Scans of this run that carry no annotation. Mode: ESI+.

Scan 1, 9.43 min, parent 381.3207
-----
363.3038:1000,
353.3193:904,
280.2074:476,
271.2393:432,
280.1046:366,
260.9551:283,
238.1322:270,
320.9984:235,
280.0929:220,
320.9239:157,
322.2134:78,
321.0124:78,
301.2464:76
-----

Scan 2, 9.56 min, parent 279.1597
-----
219.0534:1000,
219.0870:772,
201.0448:743,
279.1569:391,
159.0335:171,
219.0190:167,
159.0000:143,
205.0783:130,
159.0460:114,
205.0913:86,
201.0664:64,
167.0330:58,
158.9893:48,
173.0539:40
-----

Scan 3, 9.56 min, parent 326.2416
-----
326.2450:1000,
309.2306:398
-----

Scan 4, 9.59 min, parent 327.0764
-----
327.0773:1000,
250.9984:187,
251.0546:83,
251.0177:55
-----

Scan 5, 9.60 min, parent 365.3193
-----
365.3171:1000,
365.1104:781,
365.2693:164,
365.2241:130,
365.1841:92,
365.1620:23,
365.2456:23
-----

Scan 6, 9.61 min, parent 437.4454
-----
437.4411:1000,
354.2155:666,
420.3156:363,
392.2939:281,
350.3413:199,
256.9694:114,
352.1718:66,
350.3598:66,
280.8455:59
-----

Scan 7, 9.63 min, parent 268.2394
-----
268.2377:1000,
209.1589:771,
251.1874:468
-----

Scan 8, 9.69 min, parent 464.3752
-----
464.3737:1000,
343.0173:239,
447.1024:119,
431.0773:101,
447.1286:68,
431.1093:50,
327.0388:29
-----

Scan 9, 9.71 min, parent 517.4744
-----
517.4726:1000,
480.9261:66,
434.2315:66,
430.3846:40,
457.2797:33,
444.3856:18,
440.3810:18,
430.3623:18,
430.3170:12,
331.2073:10,
481.4381:6,
480.9040:6,
397.2000:6
-----

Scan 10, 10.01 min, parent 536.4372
-----
444.3732:1000,
536.4367:997,
281.0494:119,
346.2675:61,
521.4168:59,
267.2125:59,
429.3537:57,
211.1488:53,
378.3283:52,
359.2703:48,
307.2399:41,
253.1916:37,
254.1990:36,
241.2036:35
-----

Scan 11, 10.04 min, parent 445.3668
-----
445.3651:1000,
427.3573:219,
417.3758:178,
385.3367:142,
428.3093:103,
403.3539:92,
399.3605:91,
428.3737:81,
316.1971:81,
307.3016:73,
428.3535:26,
316.1779:22,
291.2314:21,
333.2830:19
-----

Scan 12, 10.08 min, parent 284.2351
-----
284.2341:1000,
239.1514:397,
267.1775:367,
267.1477:341,
177.1103:160,
201.1626:68,
199.1796:68,
225.1555:24
-----

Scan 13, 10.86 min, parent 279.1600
-----
201.0459:1000,
219.0535:694,
279.1604:435,
219.0876:426,
159.0316:244,
219.0183:239,
205.0823:154,
237.1693:111,
158.9975:79,
177.0058:36,
173.0533:35,
205.0901:26
-----

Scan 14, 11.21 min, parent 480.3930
-----
480.3954:1000,
339.2927:155,
372.9604:59,
344.9427:31,
420.1924:23,
372.9895:22,
338.1873:21,
372.9728:16
-----

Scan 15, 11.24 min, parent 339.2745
-----
339.2788:1000,
256.9611:834,
279.0544:756,
256.1239:507,
238.1643:419,
219.0151:268,
321.2368:243,
279.0733:151,
219.0506:134
-----

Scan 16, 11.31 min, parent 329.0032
-----
329.0033:1000,
252.9930:351,
251.0079:70
-----

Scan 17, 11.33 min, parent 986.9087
-----
986.9053:1000,
263.2374:196,
425.4019:119,
339.2906:117,
265.2528:61,
337.2694:52,
319.2624:50,
601.5118:44,
969.8857:41,
245.2233:38,
983.7351:20,
247.2421:18,
983.7611:17,
397.3709:17
-----

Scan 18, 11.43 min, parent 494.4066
-----
494.4115:1000,
477.2904:86,
421.2487:81,
365.1815:38
-----

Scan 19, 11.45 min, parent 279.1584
-----
201.0481:1000,
219.0921:985,
219.0541:965,
279.1554:501,
159.0349:341,
205.0872:334,
159.0214:84,
158.9931:42
-----

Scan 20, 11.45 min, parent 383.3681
-----
383.3634:1000,
301.2870:105,
301.2062:92,
215.1782:48,
323.2342:48,
245.2437:41,
323.2151:36,
313.2767:35,
261.2598:32,
243.2118:31
-----

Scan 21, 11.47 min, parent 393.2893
-----
281.1586:1000,
272.9531:690,
280.1613:609,
332.9693:435,
376.2520:358,
167.0328:308,
262.1514:193,
315.9255:164,
169.0412:155
-----

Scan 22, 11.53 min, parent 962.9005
-----
577.5153:1000,
962.9026:335,
265.2530:227,
339.2890:86,
425.3994:82,
313.2734:76,
341.3035:72,
549.4851:71,
239.2360:61,
397.3669:55,
351.3617:47,
267.2690:43,
247.2410:42,
323.3316:40
-----

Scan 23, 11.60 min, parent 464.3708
-----
464.3718:1000,
343.0199:215,
343.0042:138,
341.0201:122,
431.1015:103,
429.0979:69,
342.0243:61,
462.8034:36
-----

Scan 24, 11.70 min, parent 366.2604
-----
279.0924:1000,
366.2626:193,
349.2947:54,
201.0461:37,
264.2007:25,
324.1822:25
-----

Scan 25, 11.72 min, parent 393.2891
-----
393.2881:1000,
281.1632:167,
333.0121:99,
332.9542:83,
376.2728:70,
315.9333:65,
308.2034:64,
280.1629:61,
272.9511:60,
263.1354:59,
333.2002:50,
263.1571:44,
168.0385:35,
333.0469:33
-----

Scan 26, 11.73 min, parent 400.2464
-----
400.2428:1000,
383.2747:903,
271.1612:591,
382.3326:150,
340.1393:95
-----

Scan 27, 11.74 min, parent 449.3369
-----
449.3333:1000,
366.2178:97
-----

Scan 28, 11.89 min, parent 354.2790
-----
354.2802:1000,
337.2323:335,
312.1877:258,
319.2727:113,
295.2076:103,
295.1906:91,
293.9492:91,
210.1244:87,
294.0138:80,
337.1602:73,
294.2020:68,
266.2061:65,
253.1499:63,
319.2248:47
-----

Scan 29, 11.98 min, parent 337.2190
-----
279.0945:1000,
295.2062:841,
319.1949:681,
254.1484:672,
254.1059:434,
236.1430:418,
232.9681:415,
277.1856:363,
255.0732:348,
320.1683:341,
250.1615:301,
318.9358:292,
276.9603:272,
278.9597:227
-----

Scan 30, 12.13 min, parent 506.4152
-----
405.2050:1000,
335.1932:909,
489.2993:824,
488.1635:823,
423.2655:766,
405.2434:750,
339.1610:457,
446.3400:262
-----

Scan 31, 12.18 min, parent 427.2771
-----
344.9842:1000,
262.9830:640,
366.9434:224,
315.2552:191,
367.1198:155,
355.8652:135,
306.9729:126,
340.1881:99,
340.2184:99,
339.1516:99,
337.8573:99,
261.0386:87,
366.9258:86,
366.9867:86
-----

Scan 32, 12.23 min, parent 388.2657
-----
388.2626:1000,
371.2294:973,
371.3143:833,
328.0819:259,
328.1154:179,
371.1073:170,
327.9737:141,
355.0699:118,
346.2285:97,
327.9635:75,
327.9197:75,
259.1922:59,
241.1813:57,
371.2899:50
-----

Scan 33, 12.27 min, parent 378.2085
-----
378.2107:1000,
257.9666:780,
256.9652:678,
279.0966:573,
311.0182:323,
317.8953:245,
243.1176:178,
317.9197:163,
295.1514:157,
336.2015:147,
255.9781:146,
317.9913:143,
297.0026:138,
273.9950:132
-----

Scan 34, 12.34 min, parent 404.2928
-----
369.3378:1000,
321.1874:932,
343.9694:742,
344.1507:668,
359.9859:607,
281.0532:470,
207.0278:461,
223.0633:418,
387.3394:394,
369.2365:384,
343.9027:371,
344.0284:297,
284.0814:270,
343.9459:223
-----

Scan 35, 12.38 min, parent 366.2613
-----
279.0934:1000,
366.2634:194,
201.0455:52,
331.2673:31
-----

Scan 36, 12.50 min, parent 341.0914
-----
341.0953:1000,
324.1759:67,
322.9629:28,
220.9252:28,
253.1038:25,
287.8678:21,
286.9824:21,
254.1423:20,
236.9644:19,
229.0420:19,
304.8925:16,
282.1527:16,
281.0301:16,
322.9020:11
-----

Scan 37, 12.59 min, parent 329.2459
-----
329.2476:1000,
252.9963:535,
294.2076:215,
251.0021:179,
174.9906:133,
312.1648:118,
312.2114:96,
268.9345:89,
262.9921:88,
269.0753:86,
176.9877:83,
269.1815:82,
269.0313:68,
311.1858:66
-----

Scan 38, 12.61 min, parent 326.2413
-----
309.2218:1000,
265.9550:232,
266.9668:211,
265.9976:190,
309.2623:182,
309.1940:136,
309.1233:91,
265.9818:84,
265.9647:63,
285.0978:44,
242.1888:40
-----

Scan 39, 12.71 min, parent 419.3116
-----
419.3123:1000,
256.9969:174,
314.9662:171,
358.9476:149,
293.1709:124,
359.1023:91,
335.1342:88,
340.9425:67,
336.1965:66,
275.1581:60,
340.9512:45,
339.2837:44,
401.2139:24,
301.2129:21
-----

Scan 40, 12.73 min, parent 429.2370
-----
429.2408:1000,
319.1895:53,
369.2022:47,
346.9859:37,
300.9325:34,
324.9817:27,
325.0198:27,
369.0612:19,
367.8853:19,
325.1662:18,
267.0282:16,
368.9463:13,
383.3383:10,
376.9320:10
-----

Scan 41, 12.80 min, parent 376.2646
-----
256.9639:1000,
376.2685:884,
341.3005:864,
359.1823:636,
316.0129:341,
359.3198:228,
359.3008:227,
315.9981:213,
227.1979:181,
315.9526:171,
293.1845:164,
274.9156:159,
274.9390:159,
222.9187:108
-----

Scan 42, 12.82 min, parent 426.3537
-----
385.1667:1000,
345.2067:355,
365.9979:244,
288.9345:216,
344.2423:118
-----

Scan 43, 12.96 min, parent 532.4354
-----
329.2155:1000,
515.4131:821,
532.4362:257,
277.2206:80,
347.2229:74,
515.3649:74,
515.3445:65,
403.2281:60,
233.1891:40
-----

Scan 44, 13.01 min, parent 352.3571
-----
352.3579:1000,
335.2767:18,
279.0914:14,
292.1463:12,
311.1266:9,
267.1770:8,
293.1844:7,
335.2194:7
-----

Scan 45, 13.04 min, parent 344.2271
-----
327.0773:1000,
327.0077:462,
344.2267:109,
327.2105:62,
251.0054:56,
250.9839:54,
327.1955:54,
251.0461:50,
215.0246:46,
229.0971:35,
174.9948:34,
327.0381:21,
309.2098:20
-----

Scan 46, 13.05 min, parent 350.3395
-----
350.3401:1000,
297.9177:35,
333.1649:17,
315.9296:16,
267.1269:15,
332.9499:12,
267.1580:11,
332.2768:8,
308.1658:8,
296.9201:8,
273.1699:7
-----

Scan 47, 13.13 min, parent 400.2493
-----
400.2478:1000,
383.2771:431,
271.1550:284,
339.9608:138,
295.9634:63,
383.2099:44,
327.1976:41,
277.2162:38,
365.2315:32,
339.9823:31,
383.2357:28,
280.9290:24,
339.9321:21,
318.1859:20
-----

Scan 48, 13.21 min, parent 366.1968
-----
279.0911:1000,
366.1973:434,
348.9741:73,
306.1917:53,
331.9525:39,
296.9176:37,
201.0434:34,
325.1781:31,
305.9448:30,
239.1463:27,
348.9873:24,
324.1856:23
-----

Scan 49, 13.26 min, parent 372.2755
-----
355.1055:1000,
355.1868:301,
355.2128:248,
311.9033:133,
356.0680:106,
355.2588:106,
353.9777:106,
337.1983:69,
286.9772:64,
283.2689:63,
327.2007:34,
267.9820:31
-----

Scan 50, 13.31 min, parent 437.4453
-----
437.4461:1000,
377.2000:356,
350.3430:239,
377.2428:191,
392.2886:156,
336.1859:150,
402.2374:105,
256.9661:84,
353.2101:74,
354.1644:62,
420.2337:54,
396.0874:52,
391.2763:52,
354.2812:49
-----

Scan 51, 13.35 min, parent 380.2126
-----
380.2169:1000,
279.0959:784,
259.9427:255,
319.8832:214,
363.0827:117,
259.9337:115,
256.9691:115,
363.3065:107,
363.2311:97,
338.9681:94,
319.9202:82,
319.9952:82,
251.0578:81,
363.2864:78
-----

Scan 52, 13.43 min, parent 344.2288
-----
327.0775:1000,
327.0090:416,
344.2326:206,
250.9994:143,
327.1996:140,
327.1151:27,
251.0497:22
-----

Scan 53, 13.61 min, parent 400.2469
-----
400.2527:1000,
383.2808:337,
271.1516:312,
339.9743:100,
339.9406:88,
339.9603:68,
299.1656:66,
338.9732:47,
383.2540:37,
355.1711:36,
340.0027:35,
315.1819:34,
355.9709:30,
383.0982:25
-----

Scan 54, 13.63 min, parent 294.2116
-----
277.1830:1000,
203.1065:731,
234.0488:612,
221.1224:540,
252.1775:477,
174.0107:396,
266.2222:327,
259.2072:201,
252.1267:119,
219.0275:74,
235.1264:38
-----

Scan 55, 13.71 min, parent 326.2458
-----
326.2486:1000,
309.2858:266,
309.2296:240,
291.2192:196,
284.1954:146,
225.1166:129,
265.9863:117,
223.9766:108,
265.9626:106,
266.1855:70,
309.1479:51,
265.9484:23,
242.1866:22
-----

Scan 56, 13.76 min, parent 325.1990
-----
264.9930:1000,
267.1663:335,
266.1395:201,
308.2529:144,
307.1512:144,
238.1478:126,
226.1830:123,
220.9809:122,
208.1762:118,
307.1970:72,
265.0309:67,
265.0722:67
-----

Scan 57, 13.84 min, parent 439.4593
-----
439.4583:1000,
319.1989:331,
352.3625:252,
338.2017:239,
422.3615:190,
379.1693:180,
352.2144:156,
338.1726:136,
319.0994:132,
379.2479:108,
356.2401:87,
404.3219:75,
357.2025:70,
352.3407:70
-----

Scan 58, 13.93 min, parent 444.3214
-----
444.3246:1000,
427.3040:568,
315.1802:531,
427.3734:510,
185.1164:149,
297.2406:130,
277.2128:100,
315.2445:74,
339.9997:62,
315.2615:53,
427.4056:47,
227.0636:45,
313.2284:33,
361.2253:29
-----

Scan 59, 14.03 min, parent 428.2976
-----
428.2962:1000,
271.1522:284,
343.1319:256,
367.9473:234,
367.9890:183,
323.9514:153,
299.1481:110,
411.2734:97,
345.9815:89,
319.1716:66,
262.9747:60,
290.9230:54,
340.0478:49,
369.1580:41
-----

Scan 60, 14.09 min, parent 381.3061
-----
260.9526:1000,
280.0977:877,
321.2101:555,
321.0081:512,
321.1613:512,
294.2190:450,
294.1784:409,
320.9463:341,
362.9950:272,
260.9773:269,
276.9975:198,
346.1891:177,
296.1158:164,
280.2005:159
-----

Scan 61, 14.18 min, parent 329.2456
-----
329.2423:1000,
252.9977:686,
250.9993:372,
294.2034:210,
174.9916:128,
270.1418:126,
268.9252:92,
269.1329:75,
269.1877:67,
312.2852:63,
285.0159:52,
262.9740:50,
269.0218:42,
312.1654:36
-----

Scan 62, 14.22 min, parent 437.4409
-----
437.4359:1000,
420.3217:475,
256.9664:458,
377.1982:405,
377.1262:360,
350.3353:347,
392.2882:275,
377.2387:270,
317.0546:137,
402.3263:124,
350.2291:115,
377.2162:90,
354.2169:87,
350.3563:87
-----

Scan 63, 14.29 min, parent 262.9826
-----
262.9823:1000,
203.1164:151,
203.0325:46,
203.0724:46,
202.9754:28,
244.9255:25,
180.9763:21,
221.9565:18,
162.0079:15,
203.0569:11,
221.9859:6,
203.0931:6
-----

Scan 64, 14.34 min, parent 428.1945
-----
356.8657:1000,
271.1468:446,
307.9459:363,
319.1838:346,
369.9037:298,
343.2222:287,
343.1395:263,
289.8858:198,
271.1617:170,
411.2643:157,
345.9838:144,
299.1395:134,
367.9369:74,
365.9632:74
-----

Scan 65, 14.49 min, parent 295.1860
-----
234.8974:1000,
221.1150:743,
222.1248:372,
236.1431:341,
253.1645:265,
278.1922:232,
276.8942:231,
278.2275:185,
239.1254:172,
267.2229:136,
235.1829:128,
235.0747:128,
216.8950:123,
203.0971:119
-----

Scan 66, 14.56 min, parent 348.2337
-----
331.0006:1000,
294.9083:288,
252.9950:233,
331.2775:223,
262.9844:168,
276.8900:137,
288.0348:112,
313.2666:88,
176.9846:85,
313.2786:84,
254.9921:83,
313.2251:58,
263.0263:46,
244.0389:44
-----

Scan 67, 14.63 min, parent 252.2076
-----
252.2074:1000,
235.1691:395,
210.1600:155,
168.1166:90,
234.1484:58,
235.1228:43,
235.1018:19,
175.0061:17,
235.1375:14,
211.0442:14,
210.1240:14,
195.1587:13,
182.1384:8,
167.1327:8
-----

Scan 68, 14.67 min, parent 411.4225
-----
329.2425:1000,
310.1693:632,
324.1998:439,
411.4245:364,
351.1392:360,
324.2326:300,
376.2823:274,
394.3042:255,
345.2104:238,
319.1920:229,
394.2626:229,
223.1019:153,
394.3208:153,
324.3467:115
-----

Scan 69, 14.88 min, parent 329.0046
-----
329.0040:1000,
252.9972:238,
262.9827:99,
250.9965:85,
174.9890:81,
247.0072:60,
268.9277:50,
287.1497:26,
268.9987:25,
312.2790:20,
269.0393:19,
176.9874:15,
312.3077:14,
311.1053:7
-----

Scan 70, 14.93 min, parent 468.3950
-----
468.3908:1000,
283.1759:757,
451.3546:226,
283.2075:81,
408.1180:78,
304.0101:76,
451.3829:51,
433.3234:40,
288.9343:33,
275.2033:32,
321.1934:26,
408.3333:20
-----

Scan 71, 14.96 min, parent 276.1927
-----
234.1817:1000,
216.0519:913,
259.1059:315,
220.1348:97
-----

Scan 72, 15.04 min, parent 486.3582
-----
486.3551:1000,
401.1274:87,
403.2454:37,
378.9342:36,
366.0716:36,
366.1553:36,
401.1833:25,
426.2148:13
-----

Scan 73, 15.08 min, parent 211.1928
-----
193.1385:1000
-----

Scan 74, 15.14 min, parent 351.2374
-----
290.9421:1000,
298.9197:925,
263.0536:744,
269.0086:502,
351.2346:501,
316.9219:499,
288.8960:390,
293.1757:349,
262.9908:331,
333.9545:279,
332.9601:279,
264.1674:249,
247.0519:240,
315.9258:227
-----

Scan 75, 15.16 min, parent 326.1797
-----
309.2297:1000,
309.2151:865,
265.9968:602
-----

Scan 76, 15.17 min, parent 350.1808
-----
332.9599:1000,
296.9093:726,
350.1771:710,
315.9268:674,
287.8935:429,
331.9506:346,
333.0023:308,
255.9066:270,
333.0989:77,
333.3076:77,
297.9238:73,
267.1807:69,
196.1710:59
-----

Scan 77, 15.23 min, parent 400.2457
-----
400.2514:1000,
383.2857:634,
271.1526:516,
339.9675:203,
339.9857:141,
338.9664:94,
339.9384:78,
299.1649:73,
340.1584:39,
315.1882:38,
382.3124:33,
355.9842:32,
321.9318:30,
317.1859:30
-----

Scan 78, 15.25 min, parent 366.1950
-----
279.0904:1000,
366.1980:282,
201.0453:85,
349.2051:30,
223.1074:24,
296.9191:21
-----

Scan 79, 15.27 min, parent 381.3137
-----
260.9568:1000,
280.0982:554,
362.9943:485,
323.1353:320,
320.9570:304,
322.2086:274,
320.9350:228,
321.0113:213,
338.0934:187,
298.1843:176,
294.1058:175,
277.0609:169,
258.9485:164,
364.3050:146
-----

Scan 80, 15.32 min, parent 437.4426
-----
437.4490:1000,
377.2012:571,
350.3412:551,
392.2910:428,
395.2080:256,
377.2504:232,
350.2117:206,
377.1670:143,
377.1273:89,
385.3201:72,
294.1851:63,
419.3718:56,
210.1830:53,
354.2092:52
-----

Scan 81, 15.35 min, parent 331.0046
-----
331.0050:1000,
314.1510:874,
254.9977:242,
248.9565:179,
271.0883:125,
262.9906:123,
234.9002:116,
206.0858:109,
174.9886:100,
176.9873:50
-----

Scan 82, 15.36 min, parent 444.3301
-----
315.1811:1000,
427.3731:974,
444.3310:945,
427.3158:594,
427.2986:451,
427.4137:190,
386.1735:181,
340.0059:170,
315.2707:163,
185.1231:156,
409.1819:140,
359.1962:131,
185.1126:125,
315.2043:122
-----

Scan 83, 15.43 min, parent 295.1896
-----
234.9043:1000,
222.1239:729,
221.1151:728,
239.1296:336,
278.1884:272,
276.8969:271,
278.2249:181,
238.1457:168,
253.1656:87,
199.0307:77,
175.1094:72
-----

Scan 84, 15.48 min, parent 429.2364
-----
429.2383:1000,
368.9867:120,
295.1975:84,
371.1618:57,
346.9924:51,
369.2224:42,
308.9662:38,
366.9464:31,
347.0016:30,
272.1569:27,
368.9133:21,
368.9594:21,
327.9770:10
-----

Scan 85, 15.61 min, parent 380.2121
-----
380.2172:1000,
279.0920:837,
259.9382:411,
339.1508:186,
301.8936:185,
338.9713:175,
319.8870:159,
294.9623:153,
251.0425:150,
285.9481:130,
319.9807:127,
319.9348:127,
297.1518:82,
214.9533:70
-----

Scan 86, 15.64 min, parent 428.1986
-----
428.1998:1000,
327.0120:300,
343.1286:256,
383.2809:216,
338.8595:203,
323.9476:199,
323.9749:199,
264.9492:180,
262.9932:179,
238.9893:171,
367.9544:159,
367.9917:159,
368.0592:159,
307.8997:145
-----

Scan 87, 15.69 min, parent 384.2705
-----
255.1236:1000,
324.0014:417,
349.0151:347,
343.1337:344,
323.9145:167,
288.9318:158,
255.1370:148,
297.2298:120
-----

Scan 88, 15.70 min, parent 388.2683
-----
388.2635:1000,
371.2263:705,
371.3170:453,
327.9341:216,
328.1071:189,
371.0974:144,
346.2178:111,
329.2043:108,
327.9072:108,
327.2073:108,
328.0005:81,
371.3340:58,
328.0810:54
-----

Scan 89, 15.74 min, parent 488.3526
-----
488.3539:1000,
471.3301:592,
359.2040:321,
233.1920:126,
277.2128:124,
453.3428:79,
321.2387:52,
209.1170:42,
367.9527:32,
359.2416:23,
403.0397:17
-----

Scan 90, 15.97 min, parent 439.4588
-----
439.4575:1000,
352.3558:363,
338.1987:348,
352.2332:236,
398.2940:234,
356.2243:170,
318.9828:145,
319.1820:80,
422.2949:74,
357.2037:68,
421.8208:55,
421.3340:55,
379.1763:53,
352.1960:51
-----

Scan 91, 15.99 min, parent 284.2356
-----
284.2327:1000,
239.1494:459,
267.1444:206,
267.1613:191,
249.1512:113,
249.1891:85,
267.1121:29,
197.1255:25
-----

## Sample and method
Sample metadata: run type: pooled QC
Study: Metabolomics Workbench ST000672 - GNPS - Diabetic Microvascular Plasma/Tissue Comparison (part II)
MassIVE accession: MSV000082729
